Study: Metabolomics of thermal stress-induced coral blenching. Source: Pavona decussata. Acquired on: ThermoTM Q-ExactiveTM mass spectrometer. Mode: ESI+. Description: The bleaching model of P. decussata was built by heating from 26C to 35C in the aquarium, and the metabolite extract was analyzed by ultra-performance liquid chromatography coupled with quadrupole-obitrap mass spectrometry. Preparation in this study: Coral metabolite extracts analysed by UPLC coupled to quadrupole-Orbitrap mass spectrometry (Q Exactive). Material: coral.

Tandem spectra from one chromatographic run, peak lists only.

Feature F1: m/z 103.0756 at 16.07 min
peak_mz | 64.9029 | 67.9166 | 75.0063
Relative | 100 | 5 | 6

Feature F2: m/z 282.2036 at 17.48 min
peak_mz | 177.0539 | 250.1775 | 251.1803 | 282.2027
Relative | 7 | 100 | 14 | 58

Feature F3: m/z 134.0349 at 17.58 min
peak_mz | 68.9826 | 84.9600 | 86.9930 | 87.9936 | 91.0242 | 102.9704 | 105.0034 | 106.0042 | 107.0010 | 109.0346 | 119.0190 | 120.0197 | 120.9808 | 121.0165 | 123.0138 | 124.0147 | 125.0111
Relative | 8 | 47 | 24 | 4 | 6 | 13 | 100 | 19 | 10 | 4 | 57 | 13 | 7 | 6 | 37 | 7 | 3

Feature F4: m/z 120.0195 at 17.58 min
peak_mz | 55.9350 | 68.9825 | 84.9599 | 86.9559 | 86.9930 | 87.9558 | 87.9939 | 88.9529 | 88.9906 | 91.0243 | 91.0544 | 92.0577 | 93.0701 | 102.9707 | 105.0034 | 106.0042 | 106.9636 | 107.0010 | 111.0230 | 120.0200
Relative | 8 | 8 | 10 | 4 | 20 | 4 | 8 | 26 | 5 | 4 | 54 | 8 | 5 | 4 | 100 | 36 | 8 | 17 | 6 | 6

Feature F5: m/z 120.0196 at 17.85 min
peak_mz | 64.0015 | 68.9826 | 72.9376 | 77.0088 | 84.9600 | 86.9560 | 86.9930 | 87.9939 | 88.9528 | 91.0545 | 102.9707 | 105.0035 | 106.0044 | 107.0009 | 111.0237 | 120.0195
Relative | 5 | 9 | 7 | 5 | 15 | 8 | 26 | 11 | 39 | 59 | 7 | 100 | 41 | 10 | 6 | 8

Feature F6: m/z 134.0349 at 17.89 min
peak_mz | 68.9826 | 84.9600 | 86.9930 | 87.9936 | 88.9905 | 91.0242 | 102.9705 | 105.0034 | 106.0041 | 107.0010 | 109.0348 | 119.0190 | 120.0197 | 120.9808 | 121.0163 | 123.0138 | 124.0146 | 125.0112
Relative | 8 | 49 | 25 | 4 | 3 | 6 | 14 | 100 | 19 | 9 | 4 | 51 | 12 | 7 | 6 | 40 | 8 | 3

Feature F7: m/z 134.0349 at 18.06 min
peak_mz | 68.9826 | 84.9600 | 86.9930 | 87.9936 | 91.0243 | 101.0085 | 102.9704 | 105.0034 | 106.0041 | 107.0010 | 109.0347 | 119.0190 | 120.0197 | 120.9810 | 121.0164 | 123.0138 | 124.0147
Relative | 8 | 38 | 23 | 4 | 7 | 3 | 11 | 100 | 22 | 10 | 4 | 53 | 14 | 5 | 6 | 38 | 8

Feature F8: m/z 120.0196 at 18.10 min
peak_mz | 55.9349 | 68.9826 | 77.0089 | 84.9600 | 86.9561 | 86.9931 | 87.9936 | 88.9528 | 91.0545 | 92.0581 | 102.9703 | 105.0034 | 106.0041 | 106.9632 | 107.0009 | 109.0349 | 111.0235 | 120.0199
Relative | 5 | 9 | 3 | 17 | 6 | 22 | 4 | 25 | 58 | 8 | 4 | 100 | 33 | 10 | 15 | 4 | 6 | 11

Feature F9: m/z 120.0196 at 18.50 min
peak_mz | 51.0410 | 55.9349 | 59.0678 | 64.0233 | 68.9826 | 76.9968 | 84.9600 | 86.9559 | 86.9930 | 87.9562 | 87.9943 | 88.9530 | 91.0242 | 91.0546 | 92.0576 | 105.0035 | 106.0042 | 106.9632 | 107.0012 | 111.0238 | 120.0193
Relative | 3 | 5 | 3 | 4 | 9 | 3 | 13 | 7 | 20 | 5 | 3 | 25 | 4 | 49 | 5 | 100 | 30 | 5 | 16 | 6 | 7

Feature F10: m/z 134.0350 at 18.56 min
peak_mz | 68.9827 | 84.9601 | 86.9931 | 87.9936 | 91.0243 | 102.9705 | 105.0035 | 106.0042 | 107.0011 | 109.0348 | 119.0191 | 120.0198 | 120.9810 | 121.0164 | 123.0139 | 124.0146 | 125.0114
Relative | 8 | 47 | 23 | 4 | 6 | 12 | 100 | 19 | 10 | 4 | 53 | 12 | 7 | 6 | 34 | 7 | 4

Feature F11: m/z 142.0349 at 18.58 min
peak_mz | 55.0548 | 56.9429 | 68.9827 | 72.9376 | 81.0703 | 82.0142 | 83.0861 | 84.9601 | 86.9931 | 90.9480 | 95.0859 | 97.1018 | 99.0035 | 100.0246 | 102.9704 | 105.0035 | 108.9584 | 110.0091 | 113.0191 | 113.9638 | 118.0351 | 119.0189 | 123.0140 | 127.0345 | 128.0193 | 129.0202 | 131.9742 | 137.0296
Relative | 4 | 19 | 5 | 41 | 5 | 5 | 5 | 24 | 13 | 28 | 4 | 4 | 5 | 52 | 6 | 47 | 10 | 5 | 31 | 84 | 34 | 12 | 16 | 12 | 100 | 8 | 64 | 6

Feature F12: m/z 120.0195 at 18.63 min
peak_mz | 68.9827 | 84.9600 | 86.9561 | 86.9931 | 88.9530 | 91.0243 | 91.0546 | 92.0579 | 102.9707 | 105.0035 | 106.0042 | 106.9633 | 107.0010 | 111.0233 | 120.0201
Relative | 5 | 12 | 4 | 20 | 29 | 8 | 52 | 5 | 6 | 100 | 30 | 13 | 17 | 4 | 8

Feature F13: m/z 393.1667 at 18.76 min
peak_mz | 143.0125 | 149.0231 | 150.0267 | 393.1652
Relative | 5 | 16 | 8 | 100

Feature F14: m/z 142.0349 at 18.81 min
peak_mz | 55.0549 | 56.9428 | 68.9826 | 69.0703 | 72.9375 | 81.0702 | 82.0142 | 84.9600 | 86.9930 | 90.9479 | 97.1013 | 99.0035 | 100.0246 | 102.9703 | 105.0035 | 108.9585 | 110.0090 | 113.0190 | 113.9638 | 118.0349 | 119.0190 | 120.9812 | 123.0138 | 127.0346 | 128.0192 | 129.0202 | 131.9742 | 136.9531
Relative | 5 | 16 | 5 | 5 | 50 | 4 | 5 | 26 | 15 | 32 | 5 | 6 | 51 | 9 | 50 | 10 | 6 | 24 | 86 | 33 | 10 | 5 | 18 | 11 | 100 | 5 | 62 | 4

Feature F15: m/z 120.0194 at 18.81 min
peak_mz | 68.9827 | 84.9600 | 85.9746 | 86.9642 | 86.9930 | 87.9563 | 88.9528 | 91.0545 | 92.0579 | 97.0074 | 105.0035 | 106.0042 | 106.9633 | 107.0010 | 111.0234 | 120.0202
Relative | 6 | 21 | 4 | 6 | 21 | 5 | 34 | 40 | 8 | 5 | 100 | 35 | 14 | 14 | 4 | 9

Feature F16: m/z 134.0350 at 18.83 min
peak_mz | 68.9826 | 84.9600 | 86.9930 | 87.9936 | 91.0243 | 102.9705 | 105.0034 | 106.0041 | 107.0011 | 109.0347 | 119.0189 | 120.0197 | 120.9808 | 121.0165 | 123.0138 | 124.0147 | 125.0111
Relative | 8 | 41 | 25 | 5 | 6 | 10 | 100 | 20 | 8 | 4 | 52 | 14 | 5 | 6 | 35 | 8 | 3

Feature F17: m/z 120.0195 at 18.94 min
peak_mz | 55.9348 | 56.9652 | 60.9581 | 68.9828 | 84.9598 | 86.9560 | 86.9929 | 87.9937 | 88.9529 | 88.9909 | 91.0545 | 92.0574 | 105.0035 | 106.0043 | 106.9633 | 107.0010 | 111.0231 | 120.0198
Relative | 5 | 5 | 5 | 6 | 12 | 5 | 27 | 8 | 37 | 5 | 43 | 6 | 100 | 30 | 9 | 15 | 5 | 8

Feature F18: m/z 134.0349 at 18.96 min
peak_mz | 68.9826 | 84.9600 | 86.9930 | 87.9937 | 91.0243 | 102.9704 | 105.0034 | 106.0041 | 107.0010 | 109.0347 | 119.0190 | 120.0197 | 120.9808 | 121.0163 | 123.0138 | 124.0145 | 125.0110
Relative | 8 | 47 | 24 | 4 | 7 | 12 | 100 | 20 | 10 | 4 | 55 | 14 | 6 | 6 | 39 | 9 | 3

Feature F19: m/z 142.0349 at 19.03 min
peak_mz | 55.0547 | 55.9349 | 56.9429 | 65.0816 | 65.0854 | 68.9827 | 72.9376 | 83.0859 | 84.9601 | 86.9930 | 90.9480 | 100.0246 | 102.9703 | 105.0035 | 108.9585 | 110.0089 | 113.0192 | 113.9639 | 118.0351 | 118.9673 | 119.0192 | 120.9807 | 123.0140 | 127.0348 | 128.0193 | 129.0202 | 131.9742 | 136.9526
Relative | 5 | 5 | 16 | 8 | 16 | 4 | 47 | 4 | 31 | 15 | 27 | 49 | 9 | 46 | 9 | 7 | 24 | 96 | 33 | 4 | 12 | 4 | 15 | 11 | 100 | 7 | 71 | 4

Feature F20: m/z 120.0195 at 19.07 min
peak_mz | 60.9583 | 68.9825 | 72.9379 | 77.0089 | 84.9600 | 86.9558 | 86.9930 | 87.9938 | 88.9529 | 88.9904 | 91.0241 | 91.0545 | 92.0580 | 105.0035 | 106.0042 | 106.9632 | 107.0010 | 120.0196
Relative | 4 | 8 | 3 | 3 | 13 | 3 | 19 | 9 | 23 | 5 | 5 | 41 | 7 | 100 | 30 | 8 | 10 | 4

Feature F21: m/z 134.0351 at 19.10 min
peak_mz | 68.9826 | 84.9601 | 86.9931 | 87.9937 | 91.0244 | 102.9705 | 105.0035 | 106.0042 | 107.0012 | 109.0347 | 119.0191 | 120.0199 | 120.9809 | 121.0166 | 123.0139 | 124.0148 | 125.0110
Relative | 8 | 44 | 25 | 5 | 6 | 12 | 100 | 20 | 9 | 4 | 53 | 12 | 7 | 5 | 36 | 8 | 4

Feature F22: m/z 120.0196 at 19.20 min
peak_mz | 55.9350 | 60.9582 | 68.9825 | 84.9600 | 86.9932 | 87.9941 | 88.9528 | 91.0545 | 92.0579 | 100.9611 | 102.9703 | 105.0034 | 106.0041 | 106.9636 | 107.0010 | 111.0232 | 120.0198
Relative | 6 | 5 | 8 | 15 | 24 | 7 | 32 | 52 | 7 | 4 | 5 | 100 | 30 | 12 | 12 | 4 | 5

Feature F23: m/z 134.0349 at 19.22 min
peak_mz | 68.9826 | 84.9600 | 86.9930 | 87.9937 | 91.0243 | 102.9705 | 105.0034 | 106.0041 | 107.0011 | 109.0348 | 119.0190 | 120.0197 | 120.9807 | 121.0163 | 123.0138 | 124.0147 | 125.0110
Relative | 10 | 40 | 29 | 5 | 8 | 12 | 100 | 22 | 10 | 4 | 56 | 13 | 6 | 5 | 39 | 8 | 4

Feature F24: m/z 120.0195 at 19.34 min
peak_mz | 68.9825 | 72.9867 | 75.9450 | 77.0086 | 84.9601 | 86.9561 | 86.9644 | 86.9929 | 87.9563 | 87.9941 | 88.9529 | 91.0243 | 91.0545 | 92.0582 | 97.0081 | 102.9709 | 105.0035 | 106.0042 | 106.9632 | 107.0011 | 111.0231 | 116.8482 | 120.0203
Relative | 7 | 3 | 3 | 4 | 15 | 5 | 4 | 23 | 4 | 4 | 35 | 5 | 52 | 5 | 4 | 5 | 100 | 30 | 11 | 14 | 4 | 3 | 6

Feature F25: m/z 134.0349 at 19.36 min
peak_mz | 68.9826 | 84.9600 | 86.9930 | 87.9936 | 91.0242 | 101.0084 | 102.9704 | 105.0034 | 106.0041 | 107.0010 | 109.0348 | 119.0189 | 120.0197 | 120.9808 | 121.0163 | 123.0138 | 124.0145 | 125.0113
Relative | 8 | 43 | 24 | 5 | 7 | 4 | 12 | 100 | 20 | 10 | 4 | 56 | 13 | 8 | 5 | 36 | 8 | 3

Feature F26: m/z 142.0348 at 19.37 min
peak_mz | 55.0548 | 56.9428 | 68.9827 | 69.0704 | 72.9375 | 82.0141 | 83.0858 | 84.9600 | 86.9930 | 90.9479 | 95.0858 | 97.1017 | 99.0035 | 100.0245 | 102.9703 | 105.0035 | 108.9586 | 110.0090 | 113.0191 | 113.9638 | 118.0350 | 119.0192 | 120.9808 | 123.0137 | 127.0343 | 128.0192 | 129.0205 | 131.9741
Relative | 4 | 16 | 4 | 4 | 46 | 6 | 4 | 26 | 13 | 27 | 4 | 4 | 5 | 45 | 7 | 48 | 10 | 6 | 26 | 87 | 32 | 11 | 6 | 20 | 11 | 100 | 6 | 65

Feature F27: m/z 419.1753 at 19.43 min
peak_mz | 125.8657 | 225.0448 | 355.1568 | 373.1686 | 374.1736 | 391.1781 | 392.1823
Relative | 4 | 5 | 15 | 100 | 8 | 48 | 8

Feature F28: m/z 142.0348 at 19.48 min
peak_mz | 55.9350 | 56.9428 | 68.9827 | 69.0703 | 72.9375 | 82.0141 | 84.9600 | 86.9932 | 90.9480 | 97.1014 | 99.0035 | 100.0246 | 102.9702 | 105.0035 | 106.0040 | 108.9585 | 110.0089 | 113.0192 | 113.9638 | 118.0350 | 119.0191 | 120.9809 | 123.0137 | 127.0348 | 128.0193 | 129.0204 | 131.9742 | 137.0294
Relative | 4 | 21 | 4 | 4 | 50 | 5 | 23 | 11 | 33 | 4 | 5 | 52 | 6 | 54 | 4 | 9 | 7 | 25 | 92 | 31 | 11 | 4 | 17 | 15 | 100 | 7 | 68 | 6

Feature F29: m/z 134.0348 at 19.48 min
peak_mz | 68.9827 | 84.9601 | 86.9930 | 87.9937 | 91.0243 | 102.9705 | 105.0035 | 106.0042 | 107.0011 | 109.0348 | 119.0190 | 120.0199 | 120.9809 | 121.0165 | 123.0139 | 124.0147 | 125.0115
Relative | 8 | 42 | 26 | 4 | 6 | 12 | 100 | 21 | 9 | 4 | 53 | 12 | 6 | 7 | 37 | 8 | 4

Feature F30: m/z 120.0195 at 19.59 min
peak_mz | 55.9350 | 56.9652 | 60.9582 | 68.9827 | 84.9600 | 86.9561 | 86.9642 | 86.9931 | 87.9562 | 88.9530 | 88.9907 | 91.0546 | 92.0580 | 93.0697 | 104.9670 | 105.0035 | 106.0044 | 106.9636 | 107.0011 | 111.0236 | 120.0199
Relative | 4 | 4 | 4 | 9 | 9 | 4 | 5 | 22 | 5 | 38 | 5 | 40 | 5 | 4 | 3 | 100 | 28 | 8 | 15 | 5 | 9

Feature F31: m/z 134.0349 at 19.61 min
peak_mz | 68.9827 | 84.9601 | 86.9931 | 87.9938 | 91.0244 | 102.9705 | 105.0035 | 106.0043 | 107.0012 | 109.0348 | 119.0191 | 120.0199 | 120.9810 | 121.0165 | 123.0139 | 124.0147 | 125.0112
Relative | 8 | 40 | 22 | 5 | 6 | 12 | 100 | 20 | 10 | 4 | 52 | 12 | 6 | 6 | 35 | 9 | 4

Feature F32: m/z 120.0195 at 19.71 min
peak_mz | 57.0519 | 60.9580 | 67.0217 | 67.0253 | 68.9827 | 84.9600 | 86.9560 | 86.9933 | 87.9936 | 88.9530 | 91.0244 | 91.0546 | 92.0579 | 95.9420 | 105.0035 | 106.0044 | 106.9633 | 107.0007 | 111.0236 | 114.1288 | 120.0203
Relative | 3 | 5 | 9 | 6 | 6 | 11 | 10 | 20 | 7 | 37 | 5 | 42 | 6 | 4 | 100 | 38 | 10 | 13 | 7 | 3 | 7

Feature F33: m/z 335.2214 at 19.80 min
peak_mz | 55.0548 | 67.0546 | 69.0340 | 71.0858 | 79.0544 | 81.0703 | 85.0286 | 91.0545 | 93.0700 | 95.0857 | 99.0806 | 105.0700 | 109.1012 | 119.0857 | 121.0651 | 123.0800 | 137.0596 | 137.0957 | 139.0753 | 147.0801 | 151.0750 | 155.1068 | 203.1064 | 271.2039 | 281.1890 | 299.2005 | 317.2105 | 335.2198
Relative | 6 | 17 | 7 | 15 | 10 | 9 | 19 | 9 | 15 | 39 | 12 | 8 | 19 | 16 | 8 | 10 | 19 | 9 | 8 | 11 | 10 | 57 | 6 | 9 | 7 | 20 | 32 | 100

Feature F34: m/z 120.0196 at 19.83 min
peak_mz | 60.9582 | 68.9826 | 72.9374 | 84.9601 | 86.9563 | 86.9930 | 87.9933 | 88.9530 | 91.0546 | 92.0577 | 105.0035 | 106.0042 | 106.9634 | 107.0010 | 110.0357 | 120.0200
Relative | 4 | 7 | 4 | 16 | 4 | 19 | 5 | 29 | 37 | 4 | 100 | 29 | 11 | 15 | 3 | 5

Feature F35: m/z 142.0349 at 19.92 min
peak_mz | 55.9351 | 56.9428 | 68.9826 | 72.9376 | 82.0141 | 83.0858 | 84.9601 | 86.9930 | 90.9480 | 95.0859 | 99.0033 | 100.0246 | 101.0254 | 102.9706 | 105.0036 | 108.9586 | 110.0088 | 113.0190 | 113.9639 | 118.0350 | 119.0191 | 120.9807 | 123.0139 | 127.0346 | 128.0193 | 129.0205 | 131.9743 | 137.0298
Relative | 4 | 20 | 4 | 45 | 6 | 5 | 26 | 12 | 26 | 4 | 6 | 56 | 4 | 6 | 48 | 8 | 8 | 26 | 93 | 39 | 11 | 5 | 19 | 16 | 100 | 6 | 64 | 5

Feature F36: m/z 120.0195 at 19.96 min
peak_mz | 60.9582 | 68.9825 | 71.9235 | 76.9071 | 77.0084 | 84.9601 | 86.9558 | 86.9930 | 87.9939 | 88.9530 | 91.0243 | 91.0545 | 92.0580 | 102.9707 | 105.0034 | 106.0041 | 106.9631 | 107.0008 | 111.0231 | 120.0198
Relative | 5 | 9 | 4 | 3 | 4 | 11 | 5 | 26 | 5 | 32 | 6 | 54 | 4 | 6 | 100 | 36 | 9 | 15 | 5 | 9

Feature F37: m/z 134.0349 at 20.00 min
peak_mz | 68.9826 | 84.9600 | 86.9930 | 87.9936 | 91.0243 | 101.0084 | 102.9704 | 105.0034 | 106.0041 | 107.0010 | 109.0348 | 119.0189 | 120.0198 | 120.9809 | 121.0162 | 123.0138 | 124.0145 | 125.0111 | 128.0192
Relative | 9 | 40 | 25 | 5 | 7 | 3 | 13 | 100 | 21 | 11 | 4 | 58 | 13 | 7 | 6 | 38 | 8 | 4 | 3

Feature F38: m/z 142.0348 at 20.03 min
peak_mz | 55.0549 | 56.9428 | 68.9826 | 69.0702 | 72.9375 | 82.0142 | 83.0858 | 84.9600 | 86.9929 | 90.9480 | 95.0858 | 97.1013 | 99.0034 | 100.0245 | 102.9704 | 105.0034 | 108.9583 | 110.0088 | 113.0190 | 113.9638 | 118.0349 | 119.0190 | 123.0138 | 127.0346 | 128.0192 | 129.0202 | 131.9741 | 137.0294
Relative | 3 | 17 | 3 | 4 | 43 | 4 | 4 | 26 | 13 | 26 | 5 | 4 | 4 | 51 | 9 | 48 | 7 | 5 | 21 | 76 | 28 | 14 | 19 | 13 | 100 | 5 | 58 | 7

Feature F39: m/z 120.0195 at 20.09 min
peak_mz | 60.9582 | 68.9825 | 69.9830 | 77.0084 | 84.9599 | 86.9562 | 86.9643 | 86.9932 | 87.9563 | 87.9936 | 88.9528 | 88.9903 | 91.0241 | 91.0545 | 92.0579 | 97.0078 | 102.9704 | 105.0035 | 106.0041 | 106.9631 | 107.0010 | 111.0230 | 120.0197
Relative | 3 | 9 | 4 | 3 | 22 | 3 | 3 | 24 | 3 | 5 | 24 | 5 | 5 | 40 | 7 | 4 | 5 | 100 | 30 | 8 | 15 | 4 | 8

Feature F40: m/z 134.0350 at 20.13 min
peak_mz | 68.9826 | 84.9600 | 86.9930 | 87.9936 | 91.0243 | 102.9704 | 105.0034 | 106.0041 | 107.0011 | 109.0347 | 119.0189 | 120.0198 | 120.9809 | 121.0164 | 123.0138 | 124.0146 | 125.0113
Relative | 9 | 36 | 23 | 4 | 5 | 10 | 100 | 19 | 10 | 4 | 54 | 13 | 6 | 6 | 35 | 8 | 4

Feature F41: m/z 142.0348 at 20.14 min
peak_mz | 56.9428 | 68.9825 | 72.9376 | 82.0141 | 83.0859 | 84.9601 | 86.9930 | 90.9481 | 95.0858 | 97.1013 | 99.0035 | 100.0246 | 102.9705 | 105.0035 | 106.0042 | 108.9586 | 110.0088 | 113.0191 | 113.9638 | 118.0351 | 119.0192 | 120.9809 | 123.0138 | 127.0349 | 128.0193 | 129.0201 | 131.9742 | 137.0292
Relative | 13 | 4 | 46 | 6 | 4 | 22 | 12 | 24 | 4 | 4 | 5 | 51 | 6 | 46 | 4 | 9 | 7 | 22 | 74 | 28 | 12 | 4 | 17 | 9 | 100 | 7 | 51 | 4

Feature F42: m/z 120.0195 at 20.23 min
peak_mz | 68.9826 | 84.9600 | 86.9560 | 86.9643 | 86.9930 | 87.9562 | 87.9938 | 88.9529 | 91.0243 | 91.0545 | 92.0577 | 93.0701 | 97.0076 | 102.9706 | 105.0034 | 106.0042 | 106.9635 | 107.0012 | 111.0230 | 120.0199
Relative | 7 | 12 | 8 | 6 | 25 | 4 | 7 | 28 | 5 | 47 | 7 | 4 | 4 | 3 | 100 | 29 | 10 | 13 | 5 | 9

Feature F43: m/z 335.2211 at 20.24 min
peak_mz | 67.0547 | 71.0858 | 79.0546 | 81.0703 | 93.0700 | 95.0856 | 99.0808 | 105.0701 | 107.0857 | 109.0648 | 109.1012 | 111.0805 | 121.0645 | 123.0804 | 137.0595 | 139.0753 | 149.1326 | 151.0753 | 151.1481 | 161.1319 | 165.1273 | 179.1428 | 189.1270 | 233.1524 | 289.2158 | 299.2006 | 317.2116 | 335.2195
Relative | 42 | 19 | 34 | 33 | 35 | 32 | 14 | 12 | 12 | 12 | 13 | 15 | 14 | 29 | 40 | 72 | 33 | 15 | 39 | 27 | 13 | 50 | 24 | 16 | 17 | 29 | 27 | 100

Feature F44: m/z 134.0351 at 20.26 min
peak_mz | 68.9827 | 84.9601 | 86.9931 | 87.9938 | 91.0243 | 102.9705 | 105.0035 | 106.0042 | 107.0011 | 109.0348 | 119.0191 | 120.0198 | 120.9809 | 121.0165 | 123.0139 | 124.0147 | 125.0112
Relative | 8 | 38 | 21 | 5 | 5 | 10 | 100 | 20 | 9 | 4 | 52 | 12 | 6 | 6 | 37 | 7 | 3

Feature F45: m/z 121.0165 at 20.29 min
peak_mz | 51.9559 | 60.9582 | 67.0040 | 70.9801 | 84.9600 | 88.9529 | 88.9905 | 91.0543 | 93.0700 | 93.9957 | 97.0075 | 102.9703 | 104.9481 | 105.0035 | 106.0043 | 106.9632 | 107.0011 | 107.0075 | 107.0524 | 111.0233 | 111.0314 | 113.0404 | 121.0160
Relative | 4 | 16 | 14 | 4 | 28 | 100 | 9 | 5 | 12 | 4 | 11 | 10 | 5 | 6 | 27 | 26 | 53 | 9 | 5 | 17 | 4 | 4 | 11

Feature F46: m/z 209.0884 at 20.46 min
peak_mz | 57.0707 | 69.0706 | 83.0494 | 85.0652 | 95.0859 | 111.0809 | 125.0961 | 135.1168 | 153.1273 | 167.1430 | 194.9740
Relative | 61 | 36 | 60 | 30 | 74 | 45 | 44 | 40 | 83 | 100 | 35

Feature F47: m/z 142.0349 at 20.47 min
peak_mz | 56.9428 | 64.9748 | 68.9826 | 69.0703 | 72.9375 | 82.0141 | 83.0858 | 84.9600 | 86.9930 | 90.9480 | 98.9599 | 99.0035 | 100.0246 | 102.9702 | 105.0034 | 108.9584 | 110.0089 | 113.0190 | 113.9638 | 118.0350 | 119.0191 | 123.0137 | 127.0344 | 128.0192 | 129.0198 | 131.9742 | 136.9530 | 137.0292
Relative | 19 | 19 | 5 | 4 | 41 | 4 | 4 | 26 | 13 | 25 | 4 | 5 | 47 | 8 | 49 | 9 | 6 | 21 | 77 | 32 | 13 | 16 | 11 | 100 | 7 | 61 | 3 | 4

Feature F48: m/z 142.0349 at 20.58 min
peak_mz | 55.9350 | 56.9428 | 69.0704 | 72.9376 | 82.0140 | 83.0858 | 84.9600 | 86.9931 | 90.9480 | 95.0857 | 98.9598 | 99.0034 | 100.0245 | 102.9706 | 105.0035 | 108.9584 | 110.0089 | 113.0191 | 113.9638 | 118.0350 | 119.0191 | 120.9810 | 123.0140 | 127.0346 | 128.0192 | 129.0207 | 131.9742 | 137.0296
Relative | 4 | 15 | 3 | 41 | 4 | 4 | 22 | 12 | 25 | 4 | 5 | 4 | 52 | 7 | 46 | 8 | 6 | 22 | 80 | 29 | 10 | 4 | 16 | 11 | 100 | 6 | 68 | 5

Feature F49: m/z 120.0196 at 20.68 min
peak_mz | 56.9654 | 60.9583 | 68.9827 | 84.9600 | 86.9561 | 86.9640 | 86.9929 | 87.9562 | 87.9938 | 88.9529 | 88.9904 | 91.0242 | 91.0545 | 92.0580 | 93.0703 | 102.9708 | 105.0035 | 106.0042 | 106.9635 | 107.0009 | 120.0203
Relative | 3 | 7 | 6 | 13 | 6 | 3 | 23 | 5 | 8 | 28 | 4 | 5 | 45 | 6 | 3 | 4 | 100 | 32 | 8 | 19 | 7

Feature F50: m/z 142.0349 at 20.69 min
peak_mz | 55.9349 | 56.9428 | 68.9826 | 69.0703 | 72.9375 | 82.0140 | 84.9601 | 86.9930 | 90.9480 | 95.0857 | 99.0034 | 100.0246 | 102.9705 | 105.0035 | 108.9584 | 110.0089 | 113.0191 | 113.9638 | 118.0350 | 118.9676 | 119.0191 | 120.9809 | 123.0139 | 127.0345 | 128.0193 | 129.0204 | 131.9742 | 137.0294
Relative | 4 | 16 | 3 | 4 | 44 | 3 | 19 | 14 | 25 | 4 | 4 | 52 | 7 | 52 | 10 | 7 | 26 | 81 | 31 | 3 | 11 | 4 | 19 | 12 | 100 | 6 | 58 | 5

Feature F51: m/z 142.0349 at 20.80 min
peak_mz | 55.0548 | 56.9428 | 68.9828 | 72.9376 | 82.0141 | 83.0859 | 84.9601 | 86.9931 | 90.9480 | 98.9597 | 100.0247 | 102.9705 | 105.0035 | 108.9586 | 110.0090 | 113.0191 | 113.9639 | 118.0350 | 119.0189 | 123.0139 | 127.0346 | 128.0193 | 129.0201 | 131.9742 | 137.0292
Relative | 3 | 16 | 5 | 40 | 3 | 3 | 21 | 11 | 26 | 4 | 49 | 6 | 46 | 10 | 4 | 25 | 75 | 33 | 11 | 19 | 10 | 100 | 6 | 55 | 4
